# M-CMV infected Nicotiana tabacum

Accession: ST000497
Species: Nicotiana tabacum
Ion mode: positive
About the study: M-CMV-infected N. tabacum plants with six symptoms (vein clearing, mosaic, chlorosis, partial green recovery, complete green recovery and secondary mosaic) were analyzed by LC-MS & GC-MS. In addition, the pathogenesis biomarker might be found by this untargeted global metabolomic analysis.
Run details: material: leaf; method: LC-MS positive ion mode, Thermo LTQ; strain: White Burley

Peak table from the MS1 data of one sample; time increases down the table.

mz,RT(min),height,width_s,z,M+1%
154.8,0.02,3.3e5,2,-,-
136.8,0.02,2.4e5,2,-,-
151.0,0.02,1.1e5,2,-,-
232.9,0.53,2.4e5,5,-,-
184.7,0.53,1.2e5,5,-,-
150.8,0.54,2.0e6,5,1,17
138.8,0.54,1.3e6,5,1,3
136.8,0.54,1.1e6,5,-,-
218.8,0.54,1.0e6,4,-,-
105.0,0.54,7.0e5,5,1,13
146.1,0.54,4.8e5,4,-,-
220.9,0.54,3.3e5,5,1,21
166.2,0.54,2.7e5,5,-,-
119.0,0.54,2.7e5,5,-,-
148.9,0.54,2.3e5,4,-,-
234.0,0.54,1.9e5,3,-,-
178.9,0.54,1.6e5,4,-,-
156.8,0.54,9.4e4,4,-,-
164.9,0.55,4.5e5,5,-,-
234.7,0.55,4.4e5,4,1,18
219.9,0.55,3.0e5,4,-,-
120.9,0.55,2.8e5,5,-,-
133.0,0.55,1.8e5,5,-,-
246.8,0.55,9.8e4,4,-,-
248.9,0.55,8.9e4,5,-,-
166.7,0.55,1.4e6,4,-,-
194.8,0.55,1.7e5,4,1,9
135.0,0.55,8.8e4,5,-,-
122.9,0.56,5.1e6,5,1,13
138.1,0.56,4.3e5,4,-,-
180.8,0.56,2.1e5,4,-,-
89.0,0.57,5.5e5,4,1,5
147.1,0.57,1.1e5,6,-,-
321.0,0.59,1.3e5,2,1,20
290.9,0.61,8.6e5,3,-,-
168.8,0.62,6.0e5,3,-,-
542.7,0.62,5.3e5,2,1,13
374.7,0.62,3.9e5,2,1,10
458.8,0.62,3.4e5,2,-,-
626.6,0.62,1.8e5,2,-,-
628.6,0.62,1.2e5,3,-,-
712.6,0.62,1.1e5,3,1,24
710.6,0.62,9.7e4,2,1,42
796.5,0.62,9.1e4,2,1,23
526.7,0.62,8.7e4,2,-,-
794.5,0.62,8.4e4,2,1,25
206.9,0.63,7.6e5,3,1,5
544.8,0.63,2.5e5,2,1,10
460.8,0.63,1.5e5,2,1,11
376.8,0.63,1.4e5,2,1,8
209.0,0.63,3.1e5,3,1,14
171.0,0.64,7.9e5,1,1,6
253.0,0.64,7.2e5,1,-,-
175.1,0.64,3.9e5,1,1,8
549.0,0.64,9.8e4,1,-,-
133.1,0.65,6.8e6,1,1,17
225.2,0.65,2.0e6,1,1,12
106.0,0.65,1.3e6,1,-,-
265.0,0.65,8.4e5,1,1,11
105.0,0.65,5.7e5,3,-,-
304.3,0.65,3.4e5,1,1,17
185.1,0.65,2.5e5,1,-,-
156.0,0.65,1.7e5,1,1,12
399.2,0.65,1.3e5,1,1,14
90.0,0.65,1.8e6,2,1,4
279.0,0.65,3.5e5,1,-,-
184.1,0.65,2.4e5,2,-,-
292.1,0.65,1.3e5,3,-,-
278.3,0.65,1.2e5,2,-,-
147.1,0.66,1.9e7,2,-,-
292.9,0.66,1.8e6,2,1,11
104.0,0.66,1.0e7,3,-,-
120.0,0.66,1.1e6,2,1,7
249.9,0.66,3.7e5,2,1,13
130.1,0.66,1.1e5,2,-,-
148.0,0.68,3.0e6,2,1,8
132.2,0.68,9.3e4,1,-,-
205.2,0.68,1.2e6,3,1,8
170.1,0.68,3.0e5,2,-,-
339.2,0.68,1.0e5,2,1,14
357.3,0.68,1.0e5,4,1,17
176.1,0.69,2.1e5,2,-,-
204.2,0.69,1.6e5,4,-,-
286.0,0.69,1.3e5,2,-,-
360.2,0.69,9.0e4,5,1,25
169.1,0.70,2.6e5,2,-,-
204.3,0.70,2.2e5,4,-,-
202.0,0.70,1.2e5,3,-,-
166.1,0.70,8.6e4,2,-,-
163.0,0.70,3.6e5,4,1,10
309.2,0.70,3.1e5,3,1,34
177.1,0.70,2.2e5,3,1,10
145.0,0.70,2.0e5,2,1,17
325.0,0.70,1.6e5,2,1,15
198.1,0.71,1.3e6,3,1,8
118.1,0.71,5.4e5,3,1,10
180.1,0.71,1.0e5,3,-,-
137.0,0.72,2.6e5,2,-,-
138.0,0.72,1.8e5,2,1,15
191.2,0.73,1.4e5,2,1,18
154.1,0.73,1.1e5,2,-,-
160.1,0.73,1.1e5,2,-,-
374.3,0.74,1.8e5,3,1,20
93.0,0.74,1.0e5,4,-,-
86.1,0.74,1.6e5,1,-,-
116.0,0.75,1.9e6,2,1,8
231.0,0.75,1.9e5,2,1,12
193.0,0.76,5.0e5,3,1,7
434.1,0.76,4.3e5,3,1,16
98.0,0.76,1.7e5,2,-,-
226.2,0.77,3.2e5,4,1,13
272.1,0.77,3.0e5,2,1,11
118.1,0.78,1.7e5,2,-,-
131.1,0.79,5.4e5,2,1,8
286.1,0.79,4.9e5,3,1,16
210.1,0.80,1.4e6,3,1,9
274.2,0.80,1.3e5,4,1,13
242.1,0.81,3.3e5,4,1,9
175.2,0.81,5.2e5,2,1,9
174.3,0.81,1.0e5,2,-,-
360.1,0.83,1.7e6,2,1,13
255.1,0.83,1.1e6,2,1,12
702.0,0.83,1.3e5,2,1,20
335.2,0.83,1.3e5,2,1,16
144.1,0.83,9.7e4,2,-,-
150.1,0.84,2.3e5,2,1,19
102.0,0.85,4.2e5,2,1,10
84.0,0.85,3.1e5,2,-,-
172.1,0.87,1.1e5,2,1,16
330.2,0.87,4.2e5,2,1,14
161.0,0.88,2.0e5,2,1,19
152.0,0.89,1.7e6,2,1,6
135.0,0.89,4.6e5,2,-,-
322.0,0.89,1.5e5,4,1,22
136.0,0.90,5.4e6,2,1,8
330.2,0.92,3.0e5,2,-,-
146.1,0.93,4.1e5,2,1,9
244.1,0.95,2.6e5,2,1,12
118.0,0.95,3.0e6,2,1,6
515.4,0.96,1.3e5,2,1,28
130.0,0.97,2.1e5,2,-,-
256.1,0.99,8.5e5,2,1,12
130.0,1.01,1.8e5,2,-,-
132.1,1.03,3.3e5,2,-,-
168.1,1.04,2.9e5,2,-,-
149.0,1.07,1.3e6,2,1,11
170.1,1.08,3.5e6,2,1,9
338.9,1.08,1.6e5,2,1,19
515.4,1.08,1.5e5,2,1,24
153.0,1.11,1.9e7,2,1,6
304.9,1.11,2.4e5,2,1,16
304.2,1.11,1.0e5,3,-,-
150.1,1.13,4.9e5,2,1,11
411.4,1.13,9.8e4,4,1,29
124.0,1.13,8.5e4,2,-,-
102.0,1.15,2.1e5,2,-,-
179.2,1.15,1.8e5,2,-,-
356.1,1.15,1.3e5,1,1,16
240.1,1.15,9.8e4,2,1,18
341.3,1.16,2.0e5,1,1,20
515.4,1.16,1.7e5,1,1,29
324.1,1.16,1.1e5,2,-,-
163.1,1.17,4.5e7,2,1,10
324.8,1.17,3.6e5,2,1,26
222.1,1.21,4.5e5,3,-,-
438.0,1.21,4.4e5,6,1,20
93.0,1.21,3.0e5,4,-,-
159.1,1.24,8.9e4,11,-,-
215.1,1.24,8.7e4,7,-,-
210.0,1.26,5.4e6,6,1,7
515.5,1.26,1.3e6,2,1,28
401.8,1.26,1.1e5,4,1,16
172.2,1.26,1.1e5,3,1,15
193.0,1.26,4.7e5,6,1,9
258.3,1.26,1.2e5,1,-,-
202.2,1.28,5.1e5,2,1,15
179.1,1.30,6.5e5,2,1,18
357.3,1.30,1.7e5,2,1,23
161.1,1.31,3.1e6,1,1,14
332.3,1.31,2.6e5,1,1,13
124.0,1.32,2.5e5,2,1,8
515.4,1.32,4.6e5,2,1,30
256.2,1.32,1.1e5,2,1,16
130.0,1.33,3.5e5,2,1,11
147.0,1.33,1.2e5,2,-,-
459.3,1.35,1.1e5,2,1,31
186.1,1.35,4.6e6,2,1,11
138.1,1.35,4.0e6,2,1,9
371.1,1.35,4.9e5,2,1,18
323.1,1.35,1.4e5,2,-,-
270.2,1.35,1.0e5,2,1,19
182.1,1.36,2.7e6,2,1,10
367.0,1.36,4.7e5,2,1,15
363.1,1.37,1.4e5,2,1,22
613.3,1.38,9.3e4,2,1,29
425.9,1.38,9.3e4,1,1,24
245.0,1.39,1.0e6,2,1,12
489.0,1.39,4.3e5,2,1,24
307.3,1.39,1.1e5,2,-,-
256.0,1.42,1.7e5,2,1,15
136.0,1.42,2.4e5,2,-,-
119.0,1.42,9.0e4,2,-,-
192.0,1.43,9.0e4,3,-,-
205.1,1.45,1.7e5,3,-,-
132.0,1.47,4.7e6,2,1,7
263.0,1.47,1.2e5,2,1,12
307.1,1.47,8.7e4,2,1,19
268.2,1.49,1.8e5,3,1,16
135.1,1.52,2.2e7,2,1,6
269.0,1.52,8.7e5,2,1,12
207.9,1.52,9.8e4,3,1,18
132.1,1.52,5.8e6,2,1,7
265.9,1.52,3.2e5,2,-,-
263.1,1.53,1.2e5,3,1,19
265.4,1.53,8.9e4,3,-,-
348.2,1.54,1.6e5,2,1,14
168.1,1.56,8.4e5,2,1,12
126.0,1.56,1.3e5,2,1,17
284.1,1.56,1.1e5,2,1,17
180.0,1.56,1.2e5,2,-,-
210.1,1.60,8.5e4,16,-,-
88.0,1.62,1.6e5,2,-,-
171.2,1.62,9.3e4,2,-,-
169.1,1.63,1.8e5,2,1,14
88.0,1.67,1.3e7,2,1,6
161.0,1.67,9.8e4,3,-,-
250.2,1.68,1.1e5,7,1,28
96.1,1.70,1.4e5,8,-,-
270.2,1.77,9.6e4,2,1,17
220.1,1.81,8.7e5,2,1,12
439.1,1.81,1.2e5,2,1,23
243.3,1.88,1.6e5,2,1,8
174.1,1.89,4.9e6,2,1,9
173.2,1.89,2.4e6,2,-,-
346.2,1.89,1.8e5,2,-,-
347.2,1.89,1.8e5,2,1,20
345.2,1.89,1.2e5,2,-,-
344.3,1.89,8.6e4,1,-,-
172.2,1.89,1.5e6,2,-,-
171.1,1.89,5.8e5,2,-,-
251.2,1.89,2.4e5,2,1,20
339.1,1.90,1.1e5,2,1,18
330.3,1.91,2.0e5,2,-,-
166.1,1.91,1.9e7,2,1,9
330.9,1.91,1.4e6,2,1,18
188.1,1.91,1.3e5,2,1,9
713.9,1.91,9.0e4,2,1,51
205.2,1.92,1.0e5,2,-,-
243.0,1.95,1.8e5,2,1,17
194.9,1.95,1.1e5,3,-,-
105.0,1.95,9.3e4,2,-,-
400.0,1.95,9.0e4,4,1,23
122.0,1.95,1.3e7,2,1,9
284.2,1.98,1.8e5,5,1,20
95.8,1.98,1.1e5,2,-,-
334.1,2.00,4.3e5,3,1,17
334.0,2.00,4.7e5,3,1,15
348.2,2.03,9.0e4,2,1,24
212.1,2.04,1.5e5,2,1,14
316.3,2.05,1.9e5,1,1,20
96.0,2.06,1.3e5,4,-,-
254.2,2.08,2.2e5,3,1,17
265.3,2.08,4.8e5,2,1,17
220.2,2.10,8.9e5,2,1,11
234.1,2.10,1.0e5,2,-,-
250.2,2.12,2.4e5,2,1,17
235.2,2.12,9.4e4,2,1,17
448.4,2.14,1.7e5,2,1,23
319.3,2.19,2.3e5,1,1,20
300.4,2.20,1.2e5,2,-,-
599.6,2.20,1.1e5,2,1,27
161.0,2.21,6.3e5,2,1,13
96.0,2.22,2.1e5,13,-,-
298.1,2.23,8.4e4,2,-,-
210.2,2.24,8.8e6,1,1,13
419.2,2.24,1.6e6,1,1,24
487.9,2.24,8.6e4,1,1,44
209.2,2.25,7.9e5,2,-,-
418.3,2.25,3.5e5,1,-,-
414.1,2.25,4.2e5,1,1,28
413.2,2.25,1.1e5,1,-,-
205.1,2.26,9.1e6,2,1,12
409.1,2.26,1.8e6,2,1,25
316.3,2.28,4.1e5,2,1,22
265.2,2.29,1.8e5,2,1,16
298.1,2.29,1.7e5,3,1,16
295.2,2.30,8.9e4,3,1,15
442.1,2.30,8.5e4,2,-,-
102.0,2.31,1.6e5,23,1,11
256.1,2.31,1.6e5,2,1,16
130.1,2.32,6.4e5,2,1,12
300.3,2.33,1.6e5,2,-,-
545.2,2.34,8.8e4,2,1,25
195.9,2.34,8.5e4,14,-,-
95.7,2.37,1.0e5,8,-,-
318.2,2.37,1.3e5,2,1,18
190.1,2.40,1.3e5,2,1,15
371.3,2.47,1.4e5,2,-,-
377.2,2.47,1.3e5,3,1,17
355.1,2.48,1.3e6,2,1,19
371.9,2.48,1.0e6,2,1,18
725.7,2.48,8.1e5,2,1,23
193.1,2.48,4.2e5,2,1,11
731.0,2.48,2.1e5,2,1,38
114.0,2.52,4.0e5,2,1,10
300.2,2.54,2.3e5,2,1,18
304.1,2.54,1.8e5,2,1,27
318.1,2.56,1.2e6,2,1,14
323.2,2.56,2.6e5,2,1,16
617.8,2.56,2.5e5,1,1,21
622.9,2.56,2.0e5,1,1,30
96.1,2.57,2.5e5,20,-,-
198.1,2.61,1.9e5,2,-,-
197.1,2.62,5.3e5,2,-,-
404.0,2.63,1.5e5,2,1,22
455.3,2.63,1.3e5,2,1,34
450.2,2.63,5.1e5,2,1,20
291.1,2.63,9.7e4,3,-,-
169.1,2.64,2.4e6,2,-,-
170.1,2.64,6.9e5,2,1,14
191.1,2.64,2.6e5,2,-,-
187.1,2.64,1.8e5,4,1,17
359.1,2.64,1.3e5,2,-,-
168.2,2.65,4.9e5,2,-,-
185.1,2.67,8.7e6,2,1,10
368.9,2.67,1.9e6,2,1,17
207.1,2.67,7.7e5,2,1,11
391.0,2.67,6.3e5,2,1,20
201.9,2.67,6.1e5,2,1,9
368.0,2.67,3.2e5,2,-,-
390.4,2.67,1.7e5,2,-,-
623.1,2.67,9.6e4,2,1,38
184.2,2.67,5.1e5,3,-,-
344.3,2.73,3.4e5,2,1,18
499.3,2.76,2.6e5,2,1,27
439.3,2.76,2.4e5,2,1,27
224.1,2.76,1.4e5,2,1,14
616.2,2.76,1.2e5,2,1,29
445.5,2.76,9.9e4,2,1,31
200.1,2.77,2.3e7,2,1,11
202.1,2.77,7.1e6,2,1,10
398.9,2.77,6.0e5,2,1,19
400.8,2.77,3.8e5,2,1,20
222.1,2.77,1.3e5,2,1,20
331.2,2.77,9.3e4,2,-,-
508.0,2.77,8.8e4,1,-,-
370.1,2.83,1.3e5,2,1,21
312.2,2.83,1.2e5,2,1,21
169.1,2.83,1.1e5,4,-,-
302.2,2.84,1.2e5,2,1,28
420.3,2.86,4.1e5,2,1,20
425.3,2.86,1.1e5,2,1,16
219.2,2.87,8.9e5,2,1,16
488.0,2.87,1.1e5,2,-,-
288.2,2.88,1.1e6,2,1,16
293.2,2.88,1.6e5,2,1,16
95.6,2.88,9.9e4,7,-,-
388.3,2.89,3.1e5,2,1,39
390.1,2.89,3.1e5,2,1,27
204.2,2.89,2.3e5,2,-,-
700.4,2.90,1.3e5,3,1,53
222.1,2.90,8.8e4,2,-,-
312.2,2.91,2.1e5,2,1,17
217.2,2.92,9.4e5,2,1,13
445.3,2.94,2.3e5,2,1,24
423.2,2.94,1.8e5,2,1,25
377.4,2.97,1.6e5,2,1,28
244.1,2.98,7.1e6,2,1,11
246.0,2.98,7.1e6,2,1,10
488.9,2.98,2.7e5,2,1,34
486.8,2.98,1.4e5,1,-,-
490.9,2.98,1.2e5,2,1,28
488.2,2.98,9.1e4,2,-,-
266.1,2.98,8.5e4,2,1,21
268.1,2.98,8.4e4,2,1,16
96.1,2.99,2.3e5,4,-,-
469.4,3.00,1.1e5,2,1,30
387.0,3.02,9.3e4,2,1,28
197.1,3.03,3.4e5,2,-,-
198.1,3.03,1.5e5,3,-,-
432.3,3.04,4.5e5,2,1,21
196.1,3.04,3.6e5,2,-,-
195.4,3.04,1.3e5,3,-,-
406.2,3.05,2.2e5,2,1,21
252.2,3.05,1.4e5,2,1,16
411.4,3.05,1.0e5,2,1,25
337.3,3.09,2.1e5,2,1,16
332.0,3.09,1.2e5,2,1,19
315.3,3.11,1.5e5,2,1,24
201.2,3.11,1.1e5,2,-,-
95.6,3.12,1.1e5,8,-,-
238.2,3.15,6.5e5,2,1,18
537.1,3.16,2.1e5,2,1,31
356.0,3.16,8.5e4,2,1,25
476.4,3.17,2.5e5,2,1,25
432.2,3.17,1.0e5,2,1,32
193.1,3.19,7.1e5,2,1,11
299.3,3.20,6.8e5,2,1,23
442.2,3.20,8.5e4,2,1,21
688.4,3.21,1.0e5,2,1,42
